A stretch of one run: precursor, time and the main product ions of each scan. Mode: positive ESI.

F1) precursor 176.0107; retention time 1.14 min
55.911 = 10,
86.096 = 12,
91.986 = 8,
97.994 = 50,
98.990 = 12,
100.076 = 13,
101.003 = 32,
106.999 = 49,
116.003 = 85,
117.001 = 16,
120.960 = 10,
122.878 = 8,
125.010 = 33,
125.027 = 8,
126.006 = 9,
126.035 = 9,
134.979 = 17,
135.032 = 11,
136.976 = 8,
137.001 = 65,
138.001 = 11,
141.040 = 9,
144.988 = 12,
146.007 = 100,
147.005 = 55,
147.999 = 10,
156.958 = 9,
159.003 = 10

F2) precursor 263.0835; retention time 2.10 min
97.061 = 5,
130.095 = 5,
137.100 = 5,
140.954 = 5,
150.110 = 6,
180.943 = 6,
180.983 = 6,
183.098 = 100,
183.954 = 5,
184.102 = 15,
184.959 = 5,
185.109 = 16,
186.035 = 4,
191.960 = 5,
193.870 = 5,
197.971 = 5,
198.963 = 4,
201.048 = 6,
204.961 = 5,
215.947 = 5,
219.928 = 4,
220.099 = 5,
230.992 = 5,
231.158 = 6,
237.948 = 4,
243.000 = 5,
261.071 = 5,
261.131 = 7

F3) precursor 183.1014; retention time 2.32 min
46.047 = 7,
63.921 = 8,
97.969 = 16,
97.998 = 8,
101.005 = 7,
106.964 = 8,
112.954 = 8,
113.965 = 10,
114.956 = 7,
114.985 = 9,
118.943 = 7,
119.955 = 7,
125.105 = 8,
132.031 = 7,
132.946 = 7,
133.989 = 7,
134.946 = 7,
134.976 = 12,
141.958 = 31,
142.030 = 8,
142.987 = 8,
144.985 = 7,
159.011 = 8,
162.972 = 14,
163.980 = 7,
164.970 = 7,
170.958 = 8,
183.099 = 100

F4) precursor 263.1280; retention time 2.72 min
101.945 = 7,
115.076 = 7,
142.049 = 7,
143.047 = 7,
157.104 = 6,
158.071 = 6,
158.104 = 6,
159.114 = 6,
160.069 = 8,
170.041 = 8,
175.081 = 6,
183.056 = 8,
183.099 = 100,
184.102 = 13,
185.047 = 8,
185.071 = 6,
185.113 = 83,
186.118 = 16,
193.079 = 6,
198.127 = 7,
202.037 = 8,
217.052 = 6,
219.099 = 6,
223.061 = 6,
231.073 = 7,
245.137 = 6,
248.048 = 6,
261.129 = 25

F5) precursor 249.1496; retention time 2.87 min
52.050 = 57,
120.042 = 51,
125.060 = 51,
129.050 = 50,
134.988 = 53,
139.053 = 56,
147.112 = 47,
153.051 = 100,
155.033 = 58,
168.046 = 52,
171.031 = 63,
173.101 = 57,
174.150 = 50,
175.065 = 47,
185.137 = 50,
191.993 = 57,
194.106 = 49,
195.066 = 62,
201.079 = 89,
201.134 = 60,
208.124 = 48,
213.036 = 50,
215.050 = 89,
217.083 = 48,
223.939 = 49,
237.049 = 48,
247.097 = 48,
247.129 = 48

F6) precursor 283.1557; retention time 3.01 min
105.075 = 41,
108.054 = 51,
125.062 = 31,
127.040 = 29,
133.959 = 31,
137.057 = 37,
138.064 = 48,
139.074 = 42,
149.000 = 30,
151.129 = 29,
153.051 = 56,
155.069 = 34,
167.067 = 37,
169.101 = 29,
174.090 = 28,
177.085 = 29,
181.064 = 29,
182.105 = 31,
188.074 = 29,
202.094 = 31,
217.115 = 30,
223.093 = 42,
223.127 = 51,
234.151 = 29,
263.197 = 52,
281.096 = 38,
281.135 = 100,
281.171 = 76

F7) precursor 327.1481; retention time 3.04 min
213.073 = 7,
214.077 = 1,
223.094 = 15,
224.095 = 1,
327.143 = 100

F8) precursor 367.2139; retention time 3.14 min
109.031 = 4,
115.071 = 4,
131.085 = 5,
133.090 = 5,
162.077 = 4,
167.067 = 5,
179.069 = 4,
192.063 = 5,
192.137 = 5,
199.075 = 5,
211.152 = 5,
218.120 = 5,
221.119 = 7,
244.112 = 5,
273.054 = 4,
277.143 = 5,
278.143 = 6,
301.087 = 4,
302.896 = 4,
303.201 = 7,
313.177 = 5,
317.159 = 5,
319.151 = 8,
331.192 = 7,
347.183 = 5,
365.146 = 6,
365.193 = 19,
367.209 = 100

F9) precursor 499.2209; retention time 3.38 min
107.076 = 4,
155.079 = 4,
217.104 = 4,
223.089 = 7,
246.121 = 4,
261.161 = 4,
265.916 = 4,
269.972 = 5,
271.147 = 8,
289.138 = 4,
299.107 = 10,
309.133 = 8,
337.166 = 4,
337.912 = 4,
359.869 = 4,
359.899 = 4,
364.144 = 4,
387.164 = 4,
402.980 = 4,
431.862 = 5,
449.224 = 4,
455.127 = 4,
460.043 = 4,
476.236 = 5,
477.040 = 4,
495.181 = 5,
497.180 = 6,
499.216 = 100

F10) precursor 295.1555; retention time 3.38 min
125.096 = 6,
131.084 = 6,
149.018 = 6,
151.014 = 8,
155.083 = 8,
160.132 = 6,
171.102 = 7,
182.048 = 7,
191.044 = 8,
198.971 = 7,
199.115 = 6,
199.190 = 7,
205.144 = 6,
205.991 = 7,
209.150 = 7,
213.126 = 7,
214.917 = 6,
229.039 = 8,
233.160 = 6,
247.091 = 6,
263.128 = 12,
275.080 = 7,
277.213 = 7,
280.179 = 10,
293.167 = 13,
293.205 = 10,
293.243 = 11,
295.152 = 100

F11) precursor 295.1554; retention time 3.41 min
108.083 = 7,
110.974 = 8,
126.948 = 7,
142.075 = 7,
156.995 = 8,
160.132 = 11,
176.031 = 7,
176.998 = 8,
183.118 = 11,
184.992 = 7,
195.120 = 7,
199.148 = 6,
210.110 = 8,
211.028 = 7,
215.106 = 7,
220.105 = 10,
229.202 = 7,
237.147 = 16,
238.163 = 7,
242.095 = 7,
257.153 = 6,
259.129 = 7,
261.220 = 8,
275.198 = 9,
277.120 = 7,
293.162 = 13,
293.244 = 8,
295.151 = 100

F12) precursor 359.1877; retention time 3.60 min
49.009 = 9,
106.038 = 10,
117.076 = 10,
119.083 = 12,
154.079 = 9,
157.105 = 9,
158.104 = 10,
166.089 = 12,
172.061 = 10,
186.149 = 9,
191.093 = 10,
192.054 = 9,
197.098 = 10,
198.181 = 9,
207.101 = 23,
208.107 = 8,
225.081 = 9,
229.051 = 9,
229.075 = 9,
263.162 = 13,
281.171 = 100,
282.175 = 12,
285.171 = 9,
296.146 = 9,
300.166 = 11,
356.186 = 11,
357.200 = 20,
359.182 = 42

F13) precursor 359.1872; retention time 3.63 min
121.061 = 11,
124.037 = 7,
129.064 = 8,
145.104 = 8,
149.137 = 10,
157.105 = 7,
161.096 = 9,
187.147 = 7,
192.090 = 9,
199.188 = 9,
207.100 = 15,
229.077 = 7,
244.137 = 9,
263.159 = 7,
266.150 = 8,
270.168 = 7,
280.120 = 8,
280.187 = 19,
281.173 = 100,
282.172 = 19,
306.363 = 7,
313.178 = 8,
315.143 = 8,
315.189 = 7,
317.177 = 8,
344.237 = 10,
357.200 = 25,
359.186 = 24

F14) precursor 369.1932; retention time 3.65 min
97.065 = 7,
130.086 = 7,
147.114 = 6,
153.090 = 6,
179.104 = 7,
191.071 = 7,
207.221 = 7,
208.133 = 6,
211.100 = 7,
213.094 = 7,
217.080 = 6,
234.191 = 6,
241.105 = 7,
243.127 = 6,
267.057 = 7,
267.139 = 15,
275.201 = 9,
289.079 = 7,
291.206 = 6,
292.187 = 6,
303.159 = 6,
311.149 = 6,
313.153 = 8,
325.142 = 44,
367.119 = 6,
367.155 = 6,
367.205 = 9,
369.188 = 100

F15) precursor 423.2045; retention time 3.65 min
105.071 = 60,
109.108 = 47,
126.124 = 57,
131.087 = 48,
138.889 = 59,
164.922 = 56,
165.047 = 53,
177.162 = 49,
189.090 = 55,
211.064 = 100,
217.078 = 49,
221.122 = 73,
230.077 = 47,
248.095 = 53,
249.084 = 57,
261.145 = 54,
272.206 = 47,
280.110 = 54,
291.191 = 47,
299.147 = 51,
303.222 = 47,
304.058 = 55,
307.133 = 54,
367.169 = 50,
375.116 = 48,
393.118 = 60,
421.190 = 56,
421.257 = 76

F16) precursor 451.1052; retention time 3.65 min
131.077 = 8,
153.070 = 8,
157.102 = 11,
166.059 = 7,
171.094 = 8,
192.071 = 7,
202.062 = 9,
209.081 = 7,
211.060 = 11,
212.070 = 8,
217.040 = 8,
218.079 = 7,
223.148 = 8,
229.070 = 13,
233.078 = 7,
253.114 = 7,
289.178 = 7,
297.106 = 8,
307.089 = 9,
317.113 = 8,
335.032 = 9,
341.194 = 9,
365.197 = 9,
372.235 = 13,
376.160 = 7,
431.359 = 9,
432.234 = 8,
451.101 = 100

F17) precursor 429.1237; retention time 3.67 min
111.079 = 5,
146.141 = 6,
148.050 = 6,
149.024 = 29,
177.120 = 6,
185.116 = 6,
193.049 = 56,
194.054 = 22,
197.076 = 5,
237.075 = 23,
238.078 = 16,
239.076 = 5,
259.094 = 6,
281.104 = 8,
297.041 = 9,
334.842 = 6,
339.087 = 5,
341.064 = 20,
342.060 = 7,
359.083 = 9,
385.092 = 40,
386.093 = 13,
387.112 = 5,
403.097 = 7,
404.109 = 9,
426.215 = 5,
427.211 = 7,
429.118 = 100

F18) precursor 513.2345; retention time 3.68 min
105.071 = 7,
131.164 = 7,
153.047 = 8,
154.057 = 8,
181.059 = 8,
189.047 = 7,
194.087 = 8,
195.100 = 7,
207.097 = 13,
211.057 = 11,
229.078 = 8,
245.204 = 8,
247.087 = 8,
274.018 = 7,
280.173 = 8,
281.172 = 20,
295.116 = 8,
299.009 = 8,
299.112 = 12,
300.080 = 7,
323.147 = 9,
352.213 = 8,
398.017 = 7,
401.224 = 7,
411.093 = 7,
490.701 = 9,
497.327 = 8,
513.230 = 100

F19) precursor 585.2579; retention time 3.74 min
123.079 = 4,
162.105 = 4,
195.062 = 18,
217.025 = 4,
217.128 = 4,
223.092 = 8,
259.097 = 4,
281.099 = 18,
282.103 = 6,
289.100 = 4,
299.108 = 8,
305.181 = 4,
309.131 = 6,
310.136 = 5,
320.094 = 4,
327.163 = 5,
339.137 = 4,
367.131 = 5,
374.092 = 4,
375.039 = 4,
385.152 = 4,
395.169 = 8,
448.092 = 4,
471.005 = 4,
570.139 = 4,
583.211 = 6,
583.320 = 7,
585.252 = 100

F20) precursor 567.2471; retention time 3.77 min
109.022 = 5,
144.048 = 5,
153.124 = 6,
155.130 = 6,
156.066 = 4,
180.058 = 5,
200.223 = 5,
202.060 = 5,
220.147 = 6,
224.091 = 7,
245.154 = 6,
261.103 = 5,
273.100 = 5,
338.190 = 5,
339.215 = 6,
347.664 = 6,
395.165 = 8,
427.041 = 5,
444.068 = 5,
445.864 = 5,
451.090 = 5,
460.218 = 5,
491.292 = 5,
513.310 = 5,
530.067 = 5,
550.072 = 5,
565.116 = 5,
567.239 = 100

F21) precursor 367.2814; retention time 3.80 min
105.006 = 7,
130.082 = 9,
139.004 = 8,
143.083 = 8,
149.057 = 7,
163.008 = 8,
178.059 = 10,
190.006 = 8,
197.202 = 18,
207.147 = 8,
219.135 = 7,
231.104 = 8,
239.157 = 7,
251.167 = 9,
266.712 = 8,
279.131 = 8,
281.258 = 19,
283.212 = 8,
286.167 = 8,
287.090 = 8,
291.190 = 10,
301.095 = 9,
319.098 = 12,
324.097 = 8,
342.106 = 8,
364.862 = 8,
365.264 = 8,
367.276 = 100

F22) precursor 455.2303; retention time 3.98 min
129.055 = 7,
153.024 = 8,
161.103 = 8,
181.024 = 7,
188.011 = 8,
188.120 = 10,
191.033 = 8,
194.079 = 8,
251.124 = 23,
265.197 = 7,
267.099 = 8,
281.177 = 9,
287.101 = 9,
307.154 = 8,
328.144 = 7,
341.139 = 7,
346.993 = 7,
363.100 = 10,
369.258 = 8,
373.202 = 18,
374.881 = 8,
375.210 = 7,
387.199 = 10,
402.892 = 7,
452.101 = 10,
453.115 = 11,
453.178 = 12,
455.226 = 100

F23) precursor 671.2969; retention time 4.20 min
97.111 = 42,
104.900 = 52,
143.974 = 43,
171.143 = 37,
195.061 = 39,
213.071 = 38,
223.092 = 100,
231.109 = 41,
241.111 = 39,
273.112 = 45,
281.101 = 97,
299.103 = 46,
300.124 = 38,
307.180 = 41,
309.127 = 63,
311.198 = 59,
331.185 = 40,
331.993 = 49,
351.059 = 40,
375.265 = 39,
393.484 = 38,
395.159 = 72,
412.853 = 43,
431.179 = 39,
450.071 = 48,
638.917 = 39,
668.182 = 40,
668.233 = 45

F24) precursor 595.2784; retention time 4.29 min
166.050 = 5,
193.043 = 5,
210.078 = 6,
281.111 = 6,
286.891 = 5,
289.182 = 14,
292.193 = 5,
305.109 = 7,
305.209 = 5,
306.101 = 5,
307.142 = 5,
311.135 = 5,
311.208 = 5,
315.192 = 9,
329.145 = 5,
330.125 = 5,
352.425 = 5,
357.229 = 6,
390.474 = 5,
414.201 = 5,
427.221 = 5,
457.898 = 5,
492.240 = 5,
493.101 = 5,
506.465 = 5,
515.326 = 6,
536.624 = 5,
595.273 = 100

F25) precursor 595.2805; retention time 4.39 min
140.962 = 80,
159.121 = 83,
195.024 = 77,
197.120 = 88,
226.950 = 75,
231.043 = 78,
237.147 = 85,
255.086 = 75,
274.054 = 88,
275.198 = 80,
278.187 = 75,
287.165 = 87,
306.125 = 82,
307.187 = 98,
337.143 = 78,
351.145 = 77,
353.165 = 83,
370.153 = 82,
423.193 = 90,
428.180 = 82,
428.225 = 77,
429.325 = 92,
441.220 = 78,
451.216 = 100,
504.125 = 78,
530.895 = 75,
531.014 = 85,
539.234 = 88

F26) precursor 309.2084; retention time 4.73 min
108.933 = 7,
121.061 = 20,
149.093 = 99,
150.097 = 7,
151.070 = 9,
164.075 = 9,
164.118 = 9,
165.053 = 28,
166.096 = 13,
167.104 = 9,
184.102 = 10,
195.098 = 12,
196.177 = 7,
205.079 = 9,
207.101 = 9,
219.098 = 7,
229.079 = 10,
235.132 = 72,
236.131 = 8,
248.195 = 7,
249.184 = 10,
266.216 = 8,
275.198 = 7,
291.195 = 42,
297.702 = 7,
300.697 = 7,
307.185 = 18,
309.205 = 100

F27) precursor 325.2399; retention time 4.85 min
80.055 = 34,
95.092 = 40,
101.109 = 35,
107.084 = 54,
131.079 = 31,
139.071 = 39,
155.107 = 48,
166.964 = 33,
167.035 = 36,
171.028 = 40,
181.056 = 39,
186.083 = 38,
199.072 = 36,
209.112 = 33,
211.063 = 47,
229.070 = 100,
230.079 = 75,
244.089 = 37,
244.113 = 40,
246.130 = 42,
247.084 = 81,
301.912 = 38,
306.891 = 34,
307.154 = 85,
316.174 = 37,
321.218 = 34,
323.128 = 35,
323.261 = 41

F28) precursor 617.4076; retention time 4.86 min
93.083 = 6,
167.039 = 6,
187.067 = 5,
188.080 = 6,
207.098 = 29,
211.068 = 7,
215.051 = 7,
217.082 = 8,
229.082 = 10,
246.158 = 17,
280.102 = 6,
287.158 = 11,
309.201 = 48,
310.204 = 8,
313.173 = 17,
315.191 = 8,
329.162 = 6,
331.184 = 100,
332.196 = 12,
333.201 = 56,
334.135 = 5,
335.034 = 6,
335.153 = 6,
344.180 = 9,
349.156 = 6,
359.173 = 6,
362.144 = 6,
365.157 = 6

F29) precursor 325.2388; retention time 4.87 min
59.914 = 30,
91.057 = 36,
105.067 = 29,
109.101 = 30,
123.116 = 40,
147.083 = 34,
167.075 = 28,
167.137 = 30,
189.125 = 30,
193.055 = 32,
199.035 = 36,
200.022 = 30,
211.066 = 73,
223.061 = 28,
223.088 = 68,
225.069 = 31,
229.077 = 100,
229.989 = 30,
231.954 = 35,
232.943 = 28,
237.101 = 28,
247.199 = 32,
277.215 = 31,
284.039 = 30,
285.276 = 42,
287.200 = 32,
307.157 = 78,
317.155 = 32

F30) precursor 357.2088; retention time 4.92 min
136.047 = 11,
176.083 = 10,
189.084 = 14,
190.110 = 12,
199.100 = 10,
207.100 = 11,
213.044 = 10,
217.085 = 10,
218.084 = 12,
229.082 = 15,
229.117 = 30,
230.127 = 11,
243.081 = 23,
245.090 = 11,
247.042 = 12,
257.153 = 10,
261.192 = 10,
263.174 = 10,
269.152 = 10,
270.159 = 100,
271.161 = 23,
281.179 = 10,
287.160 = 16,
296.234 = 11,
297.153 = 12,
311.161 = 24,
337.170 = 15,
355.185 = 17

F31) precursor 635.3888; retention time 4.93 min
139.001 = 7,
157.107 = 9,
174.037 = 7,
206.127 = 7,
211.065 = 7,
228.064 = 7,
229.076 = 12,
242.934 = 7,
277.119 = 7,
285.137 = 7,
294.678 = 7,
310.205 = 7,
322.221 = 7,
325.171 = 10,
325.234 = 100,
326.240 = 17,
331.165 = 7,
336.247 = 10,
343.173 = 13,
347.159 = 8,
349.169 = 16,
365.148 = 8,
365.267 = 9,
367.286 = 8,
383.178 = 10,
386.191 = 7,
440.259 = 8,
501.243 = 8

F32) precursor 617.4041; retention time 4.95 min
133.062 = 8,
155.104 = 8,
206.127 = 7,
207.098 = 71,
207.951 = 8,
208.099 = 9,
215.056 = 17,
217.078 = 11,
218.088 = 7,
229.079 = 31,
230.084 = 11,
237.098 = 7,
247.131 = 12,
258.149 = 8,
287.163 = 10,
295.119 = 11,
309.202 = 69,
310.203 = 18,
313.174 = 13,
315.190 = 38,
316.198 = 18,
325.233 = 13,
326.199 = 8,
331.185 = 73,
332.190 = 18,
333.202 = 100,
334.209 = 19,
343.183 = 12

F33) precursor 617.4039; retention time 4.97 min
115.065 = 9,
125.096 = 10,
155.110 = 12,
206.053 = 10,
206.129 = 22,
207.099 = 87,
229.079 = 36,
241.191 = 11,
247.130 = 20,
271.140 = 10,
287.164 = 21,
299.201 = 10,
307.247 = 18,
309.202 = 66,
310.240 = 9,
311.131 = 10,
311.184 = 10,
313.172 = 20,
315.192 = 23,
325.166 = 17,
331.186 = 72,
332.188 = 15,
333.203 = 100,
334.205 = 12,
349.165 = 11,
461.136 = 11,
469.101 = 9,
614.350 = 10

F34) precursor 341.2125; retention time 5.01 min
105.077 = 5,
109.101 = 4,
110.990 = 4,
123.008 = 4,
129.089 = 4,
147.119 = 5,
149.105 = 4,
149.127 = 4,
204.045 = 6,
208.170 = 4,
226.160 = 4,
229.080 = 5,
247.090 = 5,
249.303 = 7,
273.099 = 4,
276.203 = 6,
276.256 = 4,
279.231 = 4,
281.269 = 4,
283.089 = 4,
300.042 = 4,
321.083 = 6,
323.198 = 20,
324.192 = 6,
325.133 = 4,
325.195 = 5,
339.193 = 44,
341.209 = 100

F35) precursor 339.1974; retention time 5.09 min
86.059 = 2,
105.077 = 2,
128.065 = 2,
131.086 = 2,
151.148 = 2,
174.100 = 2,
195.139 = 2,
197.090 = 2,
199.154 = 3,
210.121 = 2,
229.073 = 3,
229.127 = 2,
235.151 = 2,
243.183 = 2,
249.932 = 2,
250.776 = 2,
261.109 = 2,
272.163 = 2,
275.063 = 2,
276.200 = 2,
284.100 = 2,
297.861 = 2,
304.210 = 2,
307.157 = 2,
323.199 = 4,
337.165 = 2,
337.241 = 7,
339.193 = 100

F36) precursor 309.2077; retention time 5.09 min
127.109 = 6,
141.090 = 6,
145.108 = 6,
148.938 = 8,
149.092 = 32,
150.098 = 6,
151.974 = 7,
155.106 = 6,
160.172 = 8,
166.098 = 6,
167.098 = 6,
176.110 = 6,
177.121 = 7,
196.171 = 6,
207.099 = 100,
208.100 = 6,
211.086 = 7,
229.793 = 7,
257.191 = 8,
258.047 = 7,
268.233 = 6,
270.076 = 6,
286.123 = 6,
289.197 = 7,
291.192 = 9,
307.132 = 6,
307.186 = 11,
307.225 = 10

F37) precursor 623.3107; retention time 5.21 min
147.112 = 6,
175.010 = 7,
223.169 = 7,
225.048 = 7,
229.127 = 7,
244.025 = 8,
267.095 = 6,
275.202 = 6,
281.106 = 8,
305.124 = 7,
336.151 = 7,
338.263 = 7,
341.209 = 10,
345.201 = 7,
348.165 = 6,
356.145 = 6,
362.035 = 7,
469.852 = 7,
523.149 = 6,
523.249 = 7,
527.340 = 7,
531.309 = 8,
537.095 = 7,
574.185 = 7,
579.801 = 7,
582.363 = 7,
605.353 = 6,
623.303 = 100

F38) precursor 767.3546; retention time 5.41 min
101.063 = 9,
183.113 = 10,
213.121 = 8,
247.159 = 8,
253.076 = 11,
258.720 = 12,
259.133 = 10,
266.089 = 12,
281.093 = 10,
295.115 = 9,
304.145 = 9,
331.240 = 10,
341.143 = 9,
350.244 = 10,
358.150 = 8,
373.165 = 14,
375.163 = 10,
380.204 = 8,
388.065 = 9,
431.098 = 9,
453.147 = 8,
468.861 = 8,
471.191 = 11,
494.204 = 10,
495.209 = 9,
499.607 = 9,
572.232 = 9,
767.353 = 100

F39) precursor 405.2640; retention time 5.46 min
136.052 = 4,
156.978 = 5,
166.123 = 5,
173.130 = 4,
175.142 = 6,
192.118 = 5,
193.068 = 4,
193.137 = 4,
205.083 = 4,
236.940 = 6,
247.031 = 5,
248.142 = 7,
267.053 = 4,
271.087 = 5,
292.769 = 5,
293.210 = 27,
294.228 = 5,
299.791 = 5,
303.128 = 6,
319.980 = 5,
331.262 = 4,
338.164 = 5,
351.258 = 5,
362.119 = 5,
369.177 = 5,
390.160 = 5,
391.187 = 5,
405.261 = 100

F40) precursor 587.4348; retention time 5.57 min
137.098 = 3,
147.112 = 4,
149.096 = 4,
171.125 = 4,
179.178 = 3,
183.102 = 4,
187.038 = 3,
206.022 = 4,
213.161 = 4,
217.145 = 3,
239.061 = 3,
259.139 = 4,
262.794 = 4,
275.863 = 4,
292.224 = 4,
294.153 = 4,
294.207 = 4,
310.209 = 4,
317.208 = 100,
318.212 = 53,
319.215 = 13,
361.245 = 4,
367.001 = 4,
445.272 = 4,
447.189 = 4,
504.475 = 3,
535.676 = 4,
567.277 = 4

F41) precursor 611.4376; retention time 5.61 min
144.931 = 7,
145.104 = 5,
166.130 = 5,
197.132 = 5,
208.926 = 5,
213.126 = 5,
218.979 = 5,
273.172 = 5,
277.243 = 6,
279.168 = 7,
299.202 = 6,
309.029 = 5,
317.208 = 35,
320.980 = 5,
330.241 = 5,
333.177 = 6,
339.062 = 6,
339.188 = 6,
339.249 = 100,
340.202 = 7,
340.255 = 24,
341.198 = 5,
344.156 = 7,
347.086 = 6,
422.240 = 5,
449.925 = 7,
551.408 = 6,
593.141 = 5

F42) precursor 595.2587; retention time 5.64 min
147.110 = 27,
171.110 = 28,
221.931 = 27,
227.173 = 31,
230.173 = 28,
237.188 = 27,
261.225 = 26,
267.177 = 31,
277.172 = 42,
277.956 = 27,
278.129 = 28,
293.209 = 38,
295.157 = 27,
297.209 = 26,
298.218 = 29,
312.189 = 28,
312.875 = 25,
315.203 = 31,
316.196 = 28,
325.266 = 25,
339.252 = 100,
340.253 = 41,
420.218 = 36,
435.123 = 25,
457.129 = 47,
511.463 = 33,
589.125 = 29,
593.328 = 27

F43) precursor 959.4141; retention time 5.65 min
103.007 = 4,
173.013 = 4,
203.105 = 5,
304.707 = 5,
308.917 = 5,
337.232 = 4,
337.927 = 4,
339.250 = 100,
340.255 = 19,
340.319 = 4,
341.249 = 5,
343.038 = 4,
353.211 = 4,
371.174 = 4,
535.160 = 5,
595.251 = 4,
625.406 = 7,
638.310 = 4,
641.194 = 4,
643.143 = 92,
644.147 = 41,
645.140 = 13,
646.144 = 7,
646.303 = 4,
647.391 = 4,
687.167 = 6,
704.724 = 4,
809.710 = 4

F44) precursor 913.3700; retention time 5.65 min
213.080 = 8,
217.031 = 9,
223.133 = 9,
254.086 = 7,
285.813 = 9,
293.140 = 7,
294.199 = 7,
297.119 = 8,
339.248 = 10,
432.876 = 7,
437.242 = 7,
441.162 = 8,
482.261 = 7,
525.427 = 7,
531.122 = 7,
561.331 = 7,
572.141 = 8,
595.248 = 33,
596.256 = 10,
599.097 = 7,
622.159 = 8,
643.143 = 100,
644.144 = 39,
645.147 = 19,
645.196 = 10,
751.171 = 7,
793.445 = 7,
910.497 = 12

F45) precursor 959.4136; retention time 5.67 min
113.017 = 7,
255.090 = 9,
257.067 = 7,
301.226 = 7,
331.081 = 9,
339.172 = 7,
339.250 = 100,
340.254 = 42,
341.261 = 8,
342.681 = 7,
349.228 = 7,
361.241 = 6,
369.192 = 7,
373.173 = 8,
376.057 = 9,
389.210 = 7,
535.087 = 8,
559.277 = 8,
585.249 = 8,
594.111 = 9,
634.774 = 8,
642.132 = 6,
643.144 = 60,
644.142 = 38,
645.161 = 14,
687.163 = 10,
759.111 = 6,
849.011 = 7

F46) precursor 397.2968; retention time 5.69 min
134.056 = 6,
166.089 = 7,
167.071 = 6,
167.176 = 6,
197.114 = 6,
207.178 = 7,
251.100 = 6,
255.157 = 7,
269.164 = 6,
272.096 = 6,
283.183 = 8,
293.192 = 6,
295.192 = 6,
299.166 = 7,
300.160 = 10,
311.234 = 7,
315.185 = 7,
317.208 = 33,
318.215 = 7,
319.156 = 7,
327.178 = 8,
350.203 = 7,
351.183 = 9,
374.192 = 7,
382.253 = 7,
383.277 = 8,
395.208 = 9,
397.292 = 100

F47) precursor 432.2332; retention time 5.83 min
147.078 = 3,
148.972 = 3,
155.031 = 3,
167.034 = 3,
199.075 = 3,
201.102 = 3,
202.114 = 3,
226.953 = 2,
235.066 = 3,
239.116 = 2,
253.199 = 3,
279.174 = 2,
280.936 = 3,
294.204 = 3,
309.187 = 4,
321.262 = 4,
322.226 = 3,
325.183 = 3,
326.178 = 3,
335.214 = 3,
356.082 = 3,
356.341 = 3,
365.204 = 3,
367.165 = 3,
391.104 = 3,
429.096 = 3,
429.261 = 2,
432.228 = 100

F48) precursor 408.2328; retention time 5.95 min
149.095 = 1,
151.104 = 2,
158.096 = 1,
171.111 = 1,
183.059 = 2,
184.064 = 1,
209.104 = 1,
251.151 = 1,
252.933 = 1,
264.102 = 2,
266.166 = 1,
308.141 = 1,
329.055 = 1,
329.196 = 1,
346.140 = 1,
357.171 = 1,
359.212 = 1,
362.148 = 1,
362.205 = 1,
365.192 = 2,
378.219 = 8,
387.193 = 3,
393.697 = 1,
398.366 = 1,
405.262 = 4,
406.217 = 1,
406.259 = 2,
408.227 = 100

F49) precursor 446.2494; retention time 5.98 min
105.069 = 58,
110.061 = 83,
149.054 = 72,
165.088 = 74,
207.094 = 64,
247.168 = 74,
287.086 = 58,
317.040 = 79,
317.176 = 61,
325.107 = 57,
331.210 = 61,
341.219 = 61,
347.114 = 58,
349.290 = 58,
360.140 = 58,
361.830 = 56,
367.290 = 56,
370.707 = 74,
382.170 = 82,
383.182 = 75,
389.244 = 60,
405.147 = 56,
406.237 = 57,
419.173 = 100,
427.221 = 57,
438.194 = 67,
443.291 = 58,
443.400 = 58

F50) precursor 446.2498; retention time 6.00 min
107.967 = 1,
122.059 = 1,
161.097 = 1,
190.093 = 1,
211.094 = 1,
213.088 = 1,
218.973 = 1,
242.116 = 1,
259.140 = 1,
275.221 = 1,
284.996 = 1,
311.177 = 1,
335.206 = 1,
345.126 = 1,
345.213 = 1,
348.150 = 1,
351.194 = 1,
353.712 = 1,
357.177 = 1,
357.712 = 1,
375.180 = 1,
381.183 = 1,
393.449 = 1,
400.287 = 1,
406.182 = 1,
410.260 = 1,
429.231 = 1,
446.244 = 100

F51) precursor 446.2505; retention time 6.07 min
410.268 = 1,
446.245 = 100

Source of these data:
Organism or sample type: Cyanobacteria
Acquired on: maXis
Study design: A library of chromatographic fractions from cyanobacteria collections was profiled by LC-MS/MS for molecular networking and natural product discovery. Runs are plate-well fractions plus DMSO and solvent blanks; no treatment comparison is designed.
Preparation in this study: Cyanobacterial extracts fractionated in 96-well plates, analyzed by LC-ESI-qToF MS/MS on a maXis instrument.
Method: LC-ESI-qToF MS/MS, maXis
Dataset: Cyanobacteria
